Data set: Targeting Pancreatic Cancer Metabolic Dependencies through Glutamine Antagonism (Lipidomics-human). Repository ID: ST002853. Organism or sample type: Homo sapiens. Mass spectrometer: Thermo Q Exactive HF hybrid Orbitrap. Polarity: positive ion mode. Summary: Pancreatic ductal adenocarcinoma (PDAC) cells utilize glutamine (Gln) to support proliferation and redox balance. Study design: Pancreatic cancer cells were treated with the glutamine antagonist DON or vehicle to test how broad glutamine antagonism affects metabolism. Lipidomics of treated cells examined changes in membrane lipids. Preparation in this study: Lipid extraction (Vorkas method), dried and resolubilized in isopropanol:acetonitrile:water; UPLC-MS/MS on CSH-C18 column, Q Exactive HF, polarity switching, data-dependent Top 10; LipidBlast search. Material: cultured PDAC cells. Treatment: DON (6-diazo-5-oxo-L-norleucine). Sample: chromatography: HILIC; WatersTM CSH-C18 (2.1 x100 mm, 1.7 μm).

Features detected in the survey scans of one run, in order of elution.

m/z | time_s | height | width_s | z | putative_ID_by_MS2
116.0709 | 554 | 2.4e8 | 17 | 1 |
122.0846 | 554 | 5.2e7 | 17 | 1 |
70.0659 | 554 | 2.0e7 | 17 | 1 |
75.0763 | 554 | 3.7e6 | 17 | - |
117.0679 | 554 | 7.5e5 | 16 | 1 |
138.0525 | 554 | 3.6e5 | 12 | - |
121.5103 | 556 | 2.4e5 | 8 | - |
121.4666 | 556 | 2.4e5 | 7 | - |
70.0763 | 557 | 2.7e5 | 7 | - |
307.0641 | 557 | 2.6e5 | 17 | 1 |
241.1542 | 557 | 2.3e5 | 18 | - |
116.0934 | 558 | 2.3e6 | 7 | - |
116.0489 | 558 | 1.9e6 | 8 | - |
116.0942 | 562 | 9.9e5 | 6 | - |
116.0490 | 564 | 9.2e5 | 7 | - |
182.1250 | 566 | 3.7e5 | 11 | 1 |
226.0449 | 566 | 2.3e5 | 19 | - |
261.0541 | 568 | 2.1e5 | 21 | 1 |
165.0546 | 569 | 1.3e7 | 16 | 1 |
147.0440 | 569 | 3.4e6 | 14 | 1 | C9H7O2+
95.0497 | 569 | 1.2e6 | 14 | 1 |
130.0677 | 569 | 9.5e5 | 13 | - |
116.0937 | 569 | 5.2e5 | 9 | - |
204.0631 | 569 | 4.6e5 | 14 | - |
182.0812 | 571 | 4.3e7 | 14 | 1 |
136.0757 | 571 | 1.6e7 | 14 | 1 | C8H10NO+
123.0441 | 571 | 6.8e6 | 16 | 1 |
119.0494 | 571 | 3.9e6 | 16 | 1 |
203.2230 | 571 | 3.9e6 | 112 | - | Spermine, C10H26N4 [M+H]+
234.0769 | 571 | 2.6e6 | 17 | 1 |
145.0996 | 571 | 2.5e6 | 16 | - |
91.0548 | 571 | 2.4e6 | 14 | 1 |
174.0848 | 571 | 2.2e6 | 14 | - |
194.0448 | 571 | 1.1e6 | 10 | 1 |
118.0654 | 571 | 9.9e5 | 16 | 1 |
250.0505 | 571 | 5.7e5 | 22 | 1 |
229.1545 | 571 | 3.3e5 | 14 | 1 |
156.0743 | 571 | 3.0e5 | 14 | - |
112.1124 | 571 | 2.9e5 | 106 | 1 |
134.0602 | 571 | 2.8e5 | 7 | - |
192.1083 | 572 | 8.5e6 | 16 | - |
214.0907 | 572 | 4.8e5 | 33 | 1 |
121.0650 | 572 | 4.4e5 | 14 | - |
127.0761 | 572 | 3.9e5 | 16 | - |
191.1051 | 572 | 3.7e5 | 14 | - |
116.0490 | 572 | 2.4e5 | 7 | - |
104.0711 | 574 | 6.6e5 | 87 | 1 |
182.1260 | 574 | 4.6e5 | 13 | - |
173.0922 | 575 | 3.8e5 | 12 | - |
182.0360 | 575 | 3.4e5 | 14 | - |
129.1388 | 580 | 5.0e5 | 106 | - |
162.1125 | 582 | 5.7e7 | 14 | 1 | C7H16NO3+
160.1334 | 583 | 2.1e6 | 15 | 1 |
162.0749 | 585 | 5.2e5 | 6 | 1 |
166.9802 | 585 | 2.5e5 | 36 | 1 |
146.1176 | 586 | 9.5e6 | 13 | 1 | C7H16NO2+
146.9804 | 586 | 7.1e5 | 19 | - |
162.0760 | 586 | 4.5e5 | 8 | 1 |
247.0575 | 586 | 3.0e5 | 11 | - |
162.1504 | 587 | 5.0e5 | 9 | 1 |
204.2263 | 587 | 2.7e5 | 40 | - |
144.1021 | 590 | 4.0e5 | 12 | - |
122.0848 | 591 | 2.1e6 | 5 | - |
257.0743 | 591 | 1.1e6 | 5 | - |
162.9844 | 591 | 7.6e5 | 43 | - |
117.0743 | 591 | 5.5e5 | 5 | - |
124.0872 | 591 | 4.6e5 | 66 | - |
120.0811 | 591 | 4.4e5 | 5 | - |
164.9815 | 591 | 4.4e5 | 37 | 1 |
145.0998 | 591 | 3.8e5 | 5 | - |
121.9582 | 591 | 2.9e5 | 118 | - |
146.1652 | 594 | 2.4e5 | 46 | - |
203.0527 | 596 | 5.4e6 | 18 | 1 |
166.0533 | 596 | 1.8e6 | 13 | 1 |
149.0268 | 596 | 2.3e5 | 10 | - |
160.1083 | 599 | 2.9e5 | 15 | 1 |
197.0598 | 601 | 4.5e5 | 31 | - |
155.1544 | 601 | 2.8e5 | 29 | - |
85.0291 | 601 | 2.3e5 | 24 | - |
127.1232 | 609 | 3.6e5 | 18 | 1 |
115.9578 | 615 | 2.2e5 | 17 | - |
156.9841 | 616 | 8.4e5 | 19 | 1 |
198.0107 | 616 | 5.1e5 | 17 | 1 |
169.1337 | 620 | 7.0e5 | 24 | 1 |
205.0685 | 623 | 4.4e5 | 15 | 1 |
141.0510 | 631 | 2.5e5 | 23 | 1 |
197.0599 | 634 | 4.3e5 | 23 | - |
212.1756 | 635 | 1.0e6 | 38 | 1 |
182.1905 | 635 | 3.5e5 | 35 | - |
124.0414 | 635 | 2.2e5 | 45 | - |
122.0815 | 638 | 3.5e5 | 12 | - |
146.0813 | 640 | 4.8e5 | 11 | - |
229.0795 | 640 | 3.1e5 | 11 | - |
203.0526 | 642 | 3.2e6 | 13 | 1 |
284.0796 | 643 | 3.9e5 | 23 | 1 |
263.0734 | 643 | 2.5e5 | 12 | 1 |
120.0422 | 646 | 4.5e5 | 8 | 1 |
258.1829 | 648 | 1.1e6 | 10 | 1 |
120.0897 | 648 | 5.9e5 | 9 | 1 |
120.0414 | 648 | 4.5e5 | 7 | 1 |
280.0917 | 649 | 1.9e7 | 13 | 1 | C8H20NO6P [M+Na]+
362.0829 | 649 | 1.0e6 | 12 | 1 |
184.0733 | 649 | 9.0e5 | 12 | 1 |
348.0697 | 649 | 7.8e5 | 21 | 1 |
221.0183 | 649 | 4.7e5 | 13 | - |
84.0450 | 649 | 3.9e5 | 12 | - |
208.0611 | 649 | 3.2e5 | 10 | 2 |
336.0866 | 649 | 2.7e5 | 12 | - |
121.5136 | 649 | 2.2e5 | 6 | - |
361.0865 | 649 | 2.0e5 | 13 | - |
258.1100 | 651 | 1.5e8 | 13 | 1 |
120.0657 | 651 | 5.7e7 | 15 | 1 |
102.0554 | 651 | 1.2e7 | 15 | 1 |
74.0608 | 651 | 1.0e7 | 15 | 1 |
104.1074 | 651 | 4.8e6 | 13 | 1 |
125.0761 | 651 | 3.3e6 | 15 | - |
296.0655 | 651 | 1.3e6 | 13 | 1 |
132.0663 | 651 | 7.5e5 | 7 | 1 |
333.0629 | 651 | 6.9e5 | 15 | 1 |
284.1059 | 651 | 4.9e5 | 13 | 1 |
124.9998 | 651 | 4.7e5 | 12 | - |
132.1032 | 651 | 3.3e5 | 8 | 3 |
121.4694 | 651 | 2.3e5 | 15 | - |
258.1865 | 652 | 8.3e5 | 11 | 1 |
107.0658 | 652 | 5.3e5 | 13 | - |
78.0678 | 652 | 5.2e5 | 15 | - |
332.5613 | 654 | 3.8e6 | 16 | 1 |
132.0493 | 654 | 1.5e6 | 18 | 1 |
664.1152 | 655 | 1.2e6 | 16 | 1 |
77.7423 | 655 | 2.0e5 | 7 | - |
132.0768 | 657 | 1.4e8 | 14 | 1 |
123.0555 | 657 | 2.0e6 | 19 | 1 |
114.0665 | 657 | 1.0e6 | 14 | 1 |
120.0898 | 657 | 3.3e5 | 7 | - |
542.0669 | 657 | 2.6e5 | 16 | 1 |
133.0738 | 658 | 1.5e6 | 11 | 1 |
136.0618 | 658 | 3.2e5 | 21 | - |
233.0630 | 658 | 2.1e5 | 17 | - |
132.1034 | 660 | 1.2e6 | 8 | 1 |
90.0556 | 665 | 1.4e7 | 15 | 1 |
129.0661 | 665 | 1.4e7 | 15 | 1 |
94.0626 | 665 | 1.7e6 | 14 | - |
83.0611 | 665 | 1.5e6 | 15 | 1 |
130.0694 | 665 | 7.4e5 | 13 | 1 |
203.0526 | 669 | 4.9e6 | 19 | 1 |
234.0769 | 669 | 2.4e6 | 42 | - |
170.1652 | 669 | 1.4e6 | 50 | - |
190.0711 | 673 | 2.8e5 | 12 | 1 |
140.0020 | 673 | 2.2e5 | 13 | - |
335.0944 | 677 | 2.3e6 | 16 | - |
129.1388 | 678 | 7.9e5 | 55 | - |
102.1282 | 678 | 3.8e5 | 24 | - |
130.0228 | 678 | 3.7e5 | 14 | - |
169.0583 | 679 | 2.2e6 | 14 | - |
110.0274 | 679 | 9.3e5 | 14 | - |
151.0479 | 679 | 3.1e5 | 11 | - |
124.0413 | 679 | 2.2e5 | 28 | - |
148.0039 | 679 | 2.2e5 | 12 | - |
126.0221 | 681 | 8.5e6 | 14 | 1 |
146.0926 | 681 | 3.4e5 | 12 | - |
147.1094 | 682 | 2.9e5 | 8 | 1 |
101.0714 | 684 | 8.2e5 | 15 | - |
130.0771 | 684 | 5.3e5 | 8 | - |
147.0765 | 685 | 4.4e7 | 16 | 1 | C5H10N2O3 [M+H]+
132.0542 | 685 | 2.4e5 | 21 | - |
130.0758 | 686 | 3.4e5 | 8 | - |
171.0764 | 688 | 1.1e6 | 21 | 1 |
370.0037 | 688 | 4.0e5 | 26 | 1 |
130.0500 | 689 | 5.3e7 | 23 | 1 |
148.0931 | 690 | 7.3e5 | 7 | - |
330.0725 | 692 | 3.8e6 | 15 | - |
346.0463 | 692 | 3.8e5 | 16 | - |
251.0693 | 692 | 3.1e5 | 34 | - |
372.0004 | 692 | 2.5e5 | 28 | 1 |
308.0907 | 693 | 2.7e7 | 26 | 1 |
130.0240 | 693 | 4.5e5 | 4 | - |
84.0450 | 694 | 2.2e7 | 19 | 1 |
136.0637 | 694 | 9.3e5 | 11 | - |
130.0763 | 694 | 5.7e5 | 8 | - |
179.0485 | 694 | 4.1e5 | 26 | 1 |
317.0826 | 694 | 2.3e5 | 12 | - |
211.0564 | 694 | 2.1e5 | 18 | - |
148.0604 | 696 | 9.7e7 | 15 | 1 |
102.0554 | 696 | 6.0e6 | 15 | 1 |
154.0742 | 696 | 3.7e6 | 13 | - |
89.0555 | 696 | 7.7e5 | 13 | - |
184.1172 | 696 | 7.1e5 | 6 | - |
125.0000 | 696 | 5.9e5 | 6 | - |
227.0337 | 696 | 5.6e5 | 18 | 1 |
333.0596 | 696 | 3.5e5 | 11 | 1 |
170.0424 | 696 | 3.1e5 | 16 | - |
331.0755 | 696 | 2.9e5 | 15 | - |
85.0290 | 696 | 2.7e5 | 13 | - |
121.5164 | 696 | 2.4e5 | 11 | - |
149.0576 | 696 | 2.3e5 | 13 | - |
131.0340 | 696 | 2.2e5 | 11 | - |
307.9923 | 696 | 2.1e5 | 17 | - |
121.4718 | 697 | 2.5e5 | 19 | - |
90.0555 | 699 | 4.2e6 | 14 | 1 |
121.5173 | 699 | 2.3e5 | 11 | - |
184.0282 | 700 | 1.9e6 | 8 | - |
121.4721 | 700 | 2.4e5 | 11 | - |
176.0553 | 701 | 5.2e6 | 12 | 1 |
88.0399 | 701 | 1.0e6 | 36 | 1 |
158.0448 | 702 | 2.1e6 | 12 | 1 |
184.1173 | 702 | 1.6e6 | 5 | 1 |
185.0706 | 702 | 5.2e5 | 23 | - |
198.0374 | 702 | 3.5e5 | 14 | - |
222.0290 | 702 | 2.1e5 | 23 | - |
86.0607 | 704 | 7.8e5 | 8 | - |
120.1021 | 704 | 2.3e5 | 5 | - |
184.0733 | 705 | 2.1e8 | 24 | 1 |
104.0710 | 705 | 3.4e6 | 13 | 1 |
125.0000 | 705 | 1.4e6 | 20 | - |
86.0971 | 705 | 1.2e6 | 35 | 1 |
87.0447 | 705 | 8.7e5 | 12 | 1 |
118.0865 | 705 | 6.6e5 | 12 | 1 |
98.9846 | 705 | 5.3e5 | 21 | - |
345.1051 | 705 | 2.1e5 | 13 | - |
206.0552 | 707 | 2.0e6 | 20 | 1 |
262.0504 | 708 | 5.5e6 | 24 | 1 |
367.1386 | 708 | 7.1e5 | 17 | 1 |
162.0761 | 708 | 6.5e5 | 12 | 1 |
184.1183 | 709 | 1.9e6 | 18 | 1 |
144.0656 | 709 | 2.2e5 | 13 | - |
116.0345 | 709 | 2.1e5 | 24 | - |
134.0449 | 713 | 3.5e6 | 24 | 1 |
139.0553 | 713 | 5.9e5 | 12 | - |
184.1191 | 714 | 1.4e6 | 21 | - |
184.0287 | 718 | 1.2e6 | 14 | 1 |
76.0400 | 718 | 1.2e6 | 14 | 1 |
216.0630 | 720 | 1.4e6 | 12 | - |
118.0614 | 721 | 8.6e5 | 13 | - |
112.1124 | 724 | 4.4e5 | 50 | - |
250.0506 | 724 | 2.3e5 | 89 | - |
106.0503 | 725 | 7.0e6 | 15 | 1 |
203.2230 | 725 | 6.1e6 | 109 | - | Spermine, C10H26N4 [M+H]+
83.0611 | 725 | 7.1e5 | 25 | 1 |
184.1197 | 726 | 6.2e5 | 11 | - |
156.0768 | 728 | 3.6e7 | 27 | 1 |
110.0716 | 728 | 1.1e7 | 28 | - |
118.0794 | 728 | 4.0e6 | 27 | - |
157.0740 | 728 | 2.9e5 | 26 | - |
165.0880 | 729 | 1.6e7 | 28 | - |
164.0848 | 729 | 5.3e5 | 27 | - |
95.0609 | 729 | 3.9e5 | 31 | - |
93.0453 | 729 | 3.4e5 | 27 | - |
315.0584 | 730 | 9.8e6 | 20 | - |
212.0431 | 730 | 2.1e6 | 15 | 1 |
245.1129 | 730 | 4.4e5 | 14 | 1 |
337.0401 | 732 | 7.2e5 | 22 | - |
111.0749 | 732 | 5.0e5 | 28 | - |
316.0617 | 734 | 6.5e5 | 19 | 1 |
297.0475 | 734 | 3.2e5 | 19 | - |
164.0911 | 734 | 2.3e5 | 21 | - |
97.0290 | 735 | 7.3e5 | 22 | - |
124.0413 | 738 | 2.4e5 | 4 | - |
399.1437 | 739 | 3.9e5 | 19 | 1 |
156.1129 | 739 | 2.6e5 | 14 | 1 |
156.0417 | 740 | 2.5e5 | 14 | - |
123.0406 | 755 | 2.6e6 | 846 | - |
166.9802 | 764 | 2.7e5 | 761 | - |
106.0867 | 764 | 2.5e5 | 25 | - |
112.0510 | 767 | 2.1e5 | 88 | - |
335.0734 | 775 | 4.0e5 | 11 | 1 |
125.0381 | 778 | 3.8e5 | 748 | - |
162.9845 | 792 | 7.8e5 | 797 | - |
124.0414 | 792 | 3.4e5 | 733 | - |
132.0770 | 793 | 7.2e5 | 6 | - |
148.0606 | 793 | 5.4e5 | 6 | - |
120.0659 | 793 | 3.7e5 | 6 | - |
116.0710 | 793 | 3.6e5 | 6 | - |
147.0765 | 793 | 3.1e5 | 7 | - |
130.0501 | 793 | 2.5e5 | 6 | - |
124.0871 | 793 | 2.3e5 | 445 | - |
197.0598 | 796 | 4.9e5 | 73 | - |
223.0747 | 800 | 4.8e5 | 19 | - |
215.2230 | 800 | 2.6e5 | 216 | - |
405.0091 | 802 | 5.5e5 | 14 | 1 |
203.0528 | 805 | 3.3e6 | 15 | 1 |
234.0771 | 805 | 8.4e5 | 15 | 1 |
204.2264 | 805 | 4.4e5 | 25 | 1 |
146.1653 | 805 | 3.9e5 | 111 | - |
260.0442 | 806 | 5.4e5 | 15 | 1 |
244.0667 | 806 | 3.2e5 | 15 | 1 |
164.9814 | 809 | 4.4e5 | 762 | - |
305.0978 | 832 | 4.2e5 | 12 | 1 |
148.0605 | 832 | 3.0e5 | 12 | 1 |
197.0086 | 840 | 2.3e5 | 67 | - |
171.9595 | 843 | 2.7e5 | 67 | - |
164.0669 | 846 | 9.4e5 | 759 | 1 |
242.6419 | 863 | 8.5e5 | 20 | 2 |
307.0830 | 869 | 6.6e5 | 15 | - |
75.1005 | 878 | 3.5e5 | 24 | - |
74.0972 | 879 | 6.9e6 | 25 | 1 |
218.9746 | 889 | 5.0e5 | 19 | 1 |
104.1075 | 893 | 1.2e7 | 22 | 1 |
131.1181 | 908 | 7.0e5 | 22 | 1 |
188.1156 | 909 | 2.4e5 | 12 | 2 |
265.1116 | 922 | 3.7e5 | 30 | - |
139.0179 | 955 | 2.9e6 | 763 | - |
141.0509 | 970 | 3.9e5 | 580 | - |
203.1504 | 980 | 3.3e5 | 19 | 1 |
197.0085 | 1002 | 2.4e5 | 507 | - |
322.0766 | 1028 | 6.4e5 | 14 | 1 |
189.1598 | 1028 | 3.7e5 | 17 | 1 |
100.1126 | 1073 | 1.5e6 | 48 | 1 |
155.9819 | 1098 | 2.4e5 | 518 | - |
246.1812 | 1106 | 1.2e6 | 21 | 1 |
137.0711 | 1119 | 1.5e6 | 26 | 1 |
171.9594 | 1127 | 3.5e5 | 521 | - |
84.0815 | 1161 | 4.8e5 | 32 | 1 |
147.1128 | 1163 | 1.3e6 | 22 | 1 |
130.0864 | 1163 | 8.7e5 | 24 | 1 |
155.1270 | 1163 | 6.2e5 | 22 | - |
137.1035 | 1163 | 3.4e5 | 21 | - |
90.0952 | 1163 | 2.6e5 | 28 | - |
97.9919 | 1220 | 2.2e6 | 825 | - |
175.1189 | 1224 | 4.5e6 | 25 | 1 |
185.1272 | 1225 | 6.0e6 | 25 | 1 |
184.1241 | 1225 | 2.3e5 | 22 | - |
157.1700 | 1361 | 2.3e5 | 94 | 1 |
123.9550 | 1362 | 2.2e5 | 747 | - |
130.9330 | 1376 | 2.8e5 | 504 | - |
121.9582 | 1398 | 3.9e5 | 758 | - |
143.0396 | 1452 | 3.8e5 | 222 | - |
128.9797 | 1476 | 3.5e5 | 4 | - |
128.9262 | 1476 | 2.0e5 | 9 | - |
128.9266 | 1482 | 7.6e5 | 5 | - |
203.2230 | 1483 | 3.5e6 | 177 | - | Spermine, C10H26N4 [M+H]+
128.9277 | 1483 | 9.2e5 | 6 | - |
128.9805 | 1483 | 8.2e5 | 10 | - |
166.9749 | 1483 | 2.4e5 | 40 | - |
128.9796 | 1486 | 1.4e6 | 11 | - |
128.9269 | 1488 | 1.4e6 | 12 | - |
420.8659 | 1489 | 4.2e5 | 15 | - |
128.9535 | 1490 | 1.1e8 | 24 | 1 |
234.9175 | 1490 | 1.9e7 | 20 | 1 |
274.9098 | 1490 | 1.6e7 | 18 | 1 |
340.8815 | 1490 | 6.9e6 | 17 | 1 |
380.8738 | 1490 | 3.6e6 | 16 | 1 |
208.9383 | 1490 | 2.5e6 | 20 | 1 |
446.8452 | 1490 | 1.8e6 | 16 | 1 |
318.8995 | 1490 | 1.7e6 | 18 | 1 |
314.9021 | 1490 | 1.3e6 | 17 | 1 |
402.8815 | 1490 | 1.2e6 | 15 | 1 |
424.8632 | 1490 | 8.6e5 | 16 | - |
268.8929 | 1490 | 8.6e5 | 29 | - |
486.8376 | 1490 | 8.2e5 | 17 | 1 |
296.9176 | 1490 | 7.9e5 | 20 | 1 |
552.8089 | 1490 | 5.8e5 | 15 | - |
354.8943 | 1490 | 4.2e5 | 15 | - |
374.8567 | 1490 | 3.5e5 | 24 | - |
570.8458 | 1490 | 2.6e5 | 16 | - |
292.9076 | 1490 | 2.4e5 | 25 | 1 |
592.8012 | 1490 | 2.4e5 | 15 | - |
226.9362 | 1490 | 2.4e5 | 29 | 1 |
548.8636 | 1490 | 2.0e5 | 17 | - |
128.9805 | 1492 | 1.3e6 | 5 | - |
128.9275 | 1492 | 1.2e6 | 10 | 1 |
252.9279 | 1492 | 4.9e5 | 17 | - |
486.8633 | 1492 | 4.5e5 | 16 | 1 |
464.8817 | 1492 | 3.6e5 | 16 | 1 |
168.9458 | 1493 | 8.9e6 | 21 | 1 |
308.8852 | 1493 | 5.9e5 | 24 | - |
508.8456 | 1493 | 2.6e5 | 17 | - |
658.7727 | 1493 | 2.3e5 | 16 | - |
202.9213 | 1494 | 1.7e6 | 34 | 1 |
212.0326 | 1494 | 5.5e5 | 37 | - |
242.9137 | 1494 | 2.4e5 | 28 | - |
212.9356 | 1494 | 2.1e5 | 20 | - |
234.0768 | 1495 | 8.0e5 | 41 | 1 |
186.9439 | 1495 | 4.6e5 | 37 | 1 |
128.9798 | 1498 | 1.1e6 | 11 | - |
162.9289 | 1501 | 9.4e5 | 44 | - |
136.9498 | 1501 | 5.4e5 | 46 | - |
128.9278 | 1504 | 5.8e5 | 15 | - |
128.9803 | 1504 | 5.1e5 | 8 | - |
96.9578 | 1508 | 5.2e5 | 69 | - |
215.2230 | 1508 | 2.1e5 | 228 | - |
137.9838 | 1509 | 3.3e5 | 31 | - |
112.1124 | 1515 | 2.5e5 | 179 | - |
144.9275 | 1533 | 7.9e5 | 20 | - |
160.9014 | 1549 | 1.8e6 | 32 | 1 |
250.0509 | 1549 | 1.1e6 | 41 | 1 |
129.1387 | 1549 | 4.4e5 | 185 | - |
78.9564 | 1549 | 2.7e5 | 37 | - |
112.9316 | 1549 | 2.6e5 | 34 | - |
176.8753 | 1550 | 4.4e6 | 21 | 1 |
94.9302 | 1550 | 3.0e6 | 23 | - |
194.8770 | 1550 | 4.9e5 | 28 | - |
250.8432 | 1550 | 2.2e5 | 27 | - |
96.9283 | 1551 | 4.6e5 | 23 | - |
243.9805 | 1554 | 3.4e5 | 28 | - |
204.2263 | 1557 | 3.1e5 | 172 | - |
146.1652 | 1569 | 2.8e5 | 301 | - |
128.9537 | 1605 | 2.2e5 | 112 | - |
